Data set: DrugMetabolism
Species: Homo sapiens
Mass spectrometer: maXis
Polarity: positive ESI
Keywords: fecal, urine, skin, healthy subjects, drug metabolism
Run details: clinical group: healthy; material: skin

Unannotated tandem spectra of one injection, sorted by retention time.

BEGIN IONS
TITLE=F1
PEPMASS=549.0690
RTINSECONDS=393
87.038 46
99.077 13
108.082 100
115.073 23
117.088 89
118.092 10
133.081 11
137.104 56
155.139 8
157.120 21
166.125 25
175.131 82
179.071 8
195.057 8
195.144 9
198.961 8
233.178 20
234.183 15
262.250 46
263.263 9
264.267 8
281.018 9
298.345 11
337.109 30
425.319 19
516.489 17
534.502 21
547.431 11
END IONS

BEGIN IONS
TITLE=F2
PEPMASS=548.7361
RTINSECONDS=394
87.039 27
99.077 11
108.082 100
115.073 11
117.087 88
137.103 23
166.128 7
175.132 47
233.173 27
233.225 6
250.252 19
261.149 7
262.254 67
263.254 13
280.268 12
291.212 9
298.344 14
337.061 8
337.105 16
367.273 9
369.347 8
425.309 7
447.313 9
516.482 20
534.490 30
535.461 8
535.495 20
545.411 7
END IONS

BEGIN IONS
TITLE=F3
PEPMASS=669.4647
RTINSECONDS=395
108.082 11
117.088 20
137.103 14
157.082 6
157.125 5
166.129 8
175.130 10
186.125 14
214.135 5
214.162 7
215.146 6
233.177 12
243.180 5
262.196 6
272.186 7
291.214 8
302.204 6
325.150 5
325.194 7
365.134 5
389.249 5
407.370 10
411.358 9
447.294 7
505.332 6
666.543 5
667.517 9
669.463 100
END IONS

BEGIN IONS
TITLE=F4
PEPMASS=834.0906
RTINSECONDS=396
99.077 39
101.091 28
115.072 21
117.088 68
157.119 49
159.134 25
175.131 50
186.122 99
215.143 100
233.175 33
244.166 92
273.188 96
302.209 47
302.715 19
331.224 26
331.731 19
360.250 23
389.261 33
418.292 18
447.294 36
505.339 35
563.377 45
621.414 43
679.460 33
737.506 32
795.545 26
830.060 39
830.555 22
END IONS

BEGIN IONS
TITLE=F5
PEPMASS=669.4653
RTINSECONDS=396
81.026 6
87.036 4
99.075 9
101.090 7
108.081 5
117.086 9
137.104 8
157.127 4
166.122 13
171.021 4
175.131 7
176.791 5
195.801 6
214.155 6
233.171 5
259.852 4
273.181 4
318.148 4
325.200 8
349.249 3
365.139 4
447.306 3
505.333 7
666.457 6
667.453 6
667.484 5
667.535 5
669.465 100
END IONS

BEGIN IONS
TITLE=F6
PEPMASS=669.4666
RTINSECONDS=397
81.025 3
87.036 4
115.109 5
117.088 7
137.102 7
166.128 2
175.131 6
185.142 3
195.151 4
196.140 3
215.145 3
261.707 3
279.193 3
325.203 3
363.158 3
365.133 4
389.255 5
411.367 4
414.970 3
484.850 3
527.242 3
588.856 3
648.013 3
666.604 3
667.410 5
667.465 3
667.539 7
669.465 100
END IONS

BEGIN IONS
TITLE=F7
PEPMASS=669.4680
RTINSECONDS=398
97.062 3
101.090 3
108.083 9
109.085 3
115.106 3
117.087 4
137.105 6
173.152 7
175.133 5
206.137 3
214.156 4
311.213 3
320.740 3
325.196 7
365.134 5
483.349 4
493.385 4
505.336 5
514.319 3
611.365 3
661.698 4
666.439 4
666.542 4
666.559 4
667.467 3
667.562 4
667.775 3
669.465 100
END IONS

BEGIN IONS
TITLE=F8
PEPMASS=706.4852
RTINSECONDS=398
75.050 3
87.041 2
108.080 4
117.089 2
137.106 6
143.984 3
157.120 4
175.132 7
186.125 4
233.168 3
262.194 2
263.191 2
267.179 5
306.210 4
337.102 2
340.357 2
345.238 2
364.191 2
365.135 100
366.138 20
367.270 3
447.299 3
483.354 2
520.609 2
538.268 2
593.507 2
704.688 3
706.480 38
END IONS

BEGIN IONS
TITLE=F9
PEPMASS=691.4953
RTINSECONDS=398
99.077 39
108.082 77
115.072 17
117.088 100
137.104 57
157.100 15
157.120 14
166.126 59
175.130 76
195.150 29
195.803 28
215.148 54
224.172 16
233.172 61
235.159 19
264.186 19
291.214 48
293.203 26
302.213 15
349.262 19
389.249 15
398.277 19
447.292 24
505.334 33
563.387 19
677.443 16
688.145 17
689.489 16
END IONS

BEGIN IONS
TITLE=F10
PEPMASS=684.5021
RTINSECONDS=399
87.039 16
99.035 9
99.075 13
101.093 10
108.084 29
115.072 16
117.088 100
118.091 9
137.102 20
160.133 7
166.125 19
175.132 70
204.148 15
231.166 7
233.174 40
234.184 8
291.217 12
337.108 13
338.109 15
349.262 8
365.134 10
366.140 25
367.138 9
425.316 7
452.285 7
484.361 8
681.525 7
681.560 12
END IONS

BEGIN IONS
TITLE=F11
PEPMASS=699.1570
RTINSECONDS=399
99.076 48
108.081 36
117.070 31
117.088 86
137.104 36
157.120 35
186.117 42
244.169 37
247.828 40
267.181 47
285.853 45
305.873 31
334.220 33
345.235 40
351.223 78
371.232 33
380.243 59
387.290 31
438.284 100
438.787 52
467.298 44
496.331 59
505.321 31
524.346 35
545.351 33
611.400 33
640.432 31
696.465 90
END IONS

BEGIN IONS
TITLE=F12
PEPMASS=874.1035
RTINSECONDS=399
99.076 4
115.070 3
117.086 3
175.127 4
206.136 4
215.140 5
217.108 6
222.141 2
224.167 3
244.166 3
247.247 2
253.102 2
293.195 4
302.704 3
390.251 2
554.365 2
680.461 4
796.542 3
802.721 2
824.132 3
862.595 3
870.664 4
871.120 15
871.366 3
871.626 14
872.093 4
872.588 54
874.105 100
END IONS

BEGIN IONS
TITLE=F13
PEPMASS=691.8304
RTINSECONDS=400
81.026 24
87.040 29
101.091 68
108.082 100
115.071 28
117.087 54
137.103 40
157.118 49
166.126 50
175.129 59
185.105 13
186.121 24
195.147 31
195.804 25
215.147 64
233.171 27
234.829 20
235.168 18
244.165 33
262.192 15
264.178 13
302.207 17
331.216 16
389.253 18
447.288 14
456.327 15
505.343 17
564.366 17
END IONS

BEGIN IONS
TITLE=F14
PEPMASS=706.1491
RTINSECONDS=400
83.047 4
99.073 5
115.073 8
117.086 14
157.121 4
175.098 3
175.121 6
213.112 3
232.124 3
233.175 7
235.160 5
267.175 4
291.213 3
328.188 5
349.258 6
365.135 100
366.139 29
367.140 4
371.242 4
429.277 4
429.780 3
447.970 3
496.335 3
525.870 4
563.371 4
677.450 4
703.521 9
706.146 73
END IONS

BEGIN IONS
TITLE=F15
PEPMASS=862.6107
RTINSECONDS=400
99.075 41
101.090 40
115.071 65
117.089 29
175.131 61
185.112 33
186.121 41
215.144 65
233.176 50
243.159 30
244.164 80
273.185 100
301.202 39
302.207 64
331.229 44
389.257 30
445.274 32
447.303 49
505.337 45
563.377 55
621.419 47
679.451 37
735.485 28
795.541 37
858.578 60
858.672 33
859.075 83
859.584 41
END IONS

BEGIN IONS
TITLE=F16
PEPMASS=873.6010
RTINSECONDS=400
87.038 2
99.079 3
101.098 2
115.071 4
117.087 1
186.123 2
244.167 2
273.186 2
367.246 1
373.737 1
447.300 2
495.853 3
505.339 2
521.460 1
542.316 1
563.383 2
621.418 2
679.458 2
680.473 1
709.375 2
729.453 1
737.507 2
869.669 2
870.104 2
870.508 2
871.119 2
871.628 8
873.601 100
END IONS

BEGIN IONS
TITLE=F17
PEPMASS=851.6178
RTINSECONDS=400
87.040 27
99.075 27
101.091 21
108.083 19
115.070 28
117.087 47
137.106 39
157.118 29
166.126 33
175.130 100
195.148 32
204.151 23
233.174 87
234.178 21
262.193 27
282.206 17
283.259 18
291.218 77
292.218 13
320.741 16
329.235 12
349.258 31
359.210 14
367.276 11
407.296 15
416.810 13
541.398 15
657.478 13
END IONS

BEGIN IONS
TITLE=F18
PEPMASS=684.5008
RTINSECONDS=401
87.039 15
99.077 25
108.080 26
115.071 41
117.087 100
118.095 15
137.103 20
157.120 23
160.142 10
166.126 45
175.130 75
176.138 10
195.152 10
215.168 10
233.174 58
251.187 10
291.212 17
307.258 11
337.100 14
338.108 16
349.256 8
365.142 10
366.142 22
367.142 48
367.270 11
681.553 12
682.140 12
682.557 10
END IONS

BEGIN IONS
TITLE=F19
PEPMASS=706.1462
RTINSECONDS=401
99.077 4
101.091 4
108.082 5
117.089 12
137.102 8
157.122 3
166.128 11
175.128 7
175.208 4
194.102 4
215.127 3
217.105 3
233.174 5
267.176 3
286.859 3
342.214 4
365.094 4
365.137 100
366.141 17
367.141 3
525.346 3
659.025 3
680.464 3
683.984 3
702.523 3
703.517 3
704.488 3
706.146 62
END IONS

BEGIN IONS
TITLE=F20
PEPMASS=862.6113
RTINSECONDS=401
99.077 26
101.091 32
115.072 30
117.087 60
157.119 45
175.132 49
186.123 60
215.146 43
233.175 53
235.162 32
244.164 46
272.183 23
273.185 81
302.208 39
331.227 55
331.734 24
360.252 24
389.254 45
447.294 42
505.335 33
563.379 32
621.421 27
679.462 25
737.506 42
858.577 57
859.079 100
859.582 55
860.082 24
END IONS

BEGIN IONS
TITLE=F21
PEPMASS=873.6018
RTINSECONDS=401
87.035 1
115.070 1
117.087 1
175.130 2
215.142 1
244.159 2
313.201 1
331.223 1
387.234 1
389.244 1
445.292 1
447.288 2
505.330 1
563.379 1
564.419 1
578.004 1
619.419 1
620.405 1
621.410 3
680.462 1
737.482 1
738.504 2
869.695 1
870.101 2
870.614 2
871.117 5
871.622 6
873.601 100
END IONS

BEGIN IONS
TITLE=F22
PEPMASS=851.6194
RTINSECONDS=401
87.039 10
99.076 16
101.092 18
108.082 49
115.072 37
116.077 8
117.087 68
118.088 13
137.102 34
157.122 28
158.124 10
159.133 15
166.126 26
175.133 100
195.143 8
204.153 63
233.174 84
262.197 43
291.217 40
291.716 17
309.229 13
349.259 11
358.263 10
367.267 10
425.307 13
541.402 8
599.435 14
847.640 8
END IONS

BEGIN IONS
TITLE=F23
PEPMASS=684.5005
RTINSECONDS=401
87.039 17
99.077 16
101.093 11
108.082 60
115.071 15
117.087 100
118.092 8
135.097 7
137.105 29
157.124 25
166.124 8
175.131 45
176.133 14
195.149 12
204.152 15
233.176 59
234.183 9
291.219 13
307.261 8
337.108 13
338.108 9
349.266 10
365.131 17
366.135 27
367.143 12
367.268 11
425.313 11
681.463 9
END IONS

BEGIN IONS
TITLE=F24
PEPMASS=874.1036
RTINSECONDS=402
101.089 1
117.088 2
157.124 1
175.127 1
186.122 1
233.173 1
273.189 1
302.205 1
331.211 1
447.295 1
505.336 1
563.380 2
621.423 1
679.466 2
680.463 1
681.452 1
737.511 1
795.546 2
796.534 1
853.582 1
862.603 1
870.121 1
870.611 1
871.124 9
871.628 7
872.139 4
872.596 24
874.103 100
END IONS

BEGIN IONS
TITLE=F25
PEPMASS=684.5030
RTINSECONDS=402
87.039 40
99.075 45
101.092 20
108.083 43
115.069 23
115.084 11
117.087 100
118.089 23
137.105 19
157.121 24
166.126 11
167.134 16
173.113 12
175.130 93
186.120 13
204.160 11
233.173 83
234.173 22
291.220 30
337.107 11
338.114 15
339.114 15
349.264 16
365.139 28
366.142 16
367.140 15
367.272 12
681.557 11
END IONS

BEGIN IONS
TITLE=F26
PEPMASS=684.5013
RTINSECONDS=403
87.038 11
99.076 24
101.093 12
108.082 52
115.071 23
117.087 100
118.089 8
137.103 41
157.119 18
166.125 28
175.132 84
195.145 18
204.152 21
224.168 8
233.173 49
234.183 9
262.198 13
291.216 24
292.219 8
337.110 8
365.134 15
366.138 18
367.140 13
367.273 8
407.294 10
483.351 10
541.394 9
681.553 9
END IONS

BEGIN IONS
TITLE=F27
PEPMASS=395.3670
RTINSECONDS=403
81.065 13
97.091 6
119.084 4
120.135 5
133.098 21
145.102 8
147.114 5
157.098 9
159.115 22
173.121 4
175.149 8
200.140 5
214.168 4
241.194 10
248.242 5
255.208 14
275.271 5
285.257 6
287.266 6
301.291 5
313.280 5
332.959 5
337.109 7
339.308 5
362.256 5
379.314 5
393.212 8
395.366 100
END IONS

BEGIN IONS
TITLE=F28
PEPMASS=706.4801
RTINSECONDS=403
81.025 5
101.096 4
108.082 4
115.072 9
117.087 12
133.084 3
155.072 3
174.063 4
175.130 13
233.173 4
247.830 4
305.882 3
365.136 100
366.145 17
371.240 3
389.288 3
409.261 5
425.308 4
438.303 5
465.349 3
467.288 3
496.324 5
525.347 3
679.452 3
703.521 4
704.506 3
704.833 4
706.483 94
END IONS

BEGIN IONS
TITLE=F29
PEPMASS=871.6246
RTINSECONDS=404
87.039 16
101.091 15
115.068 19
175.133 16
186.121 36
206.139 14
215.145 21
215.165 30
233.175 14
270.706 14
273.198 21
302.209 24
331.225 25
389.268 19
447.300 27
505.327 28
563.384 22
621.413 34
679.460 27
737.499 43
795.556 15
796.542 14
853.590 24
862.602 22
863.102 12
869.656 15
870.119 15
871.629 100
END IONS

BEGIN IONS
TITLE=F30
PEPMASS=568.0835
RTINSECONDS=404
87.039 11
99.073 13
101.091 13
108.082 91
115.072 43
117.087 100
118.090 7
137.104 34
138.105 8
155.109 8
157.119 14
166.124 13
175.133 38
233.175 31
234.175 9
237.873 8
277.196 7
282.278 6
291.216 15
300.275 8
310.319 7
311.316 8
347.248 8
367.273 10
411.362 98
412.366 16
565.573 12
566.484 10
END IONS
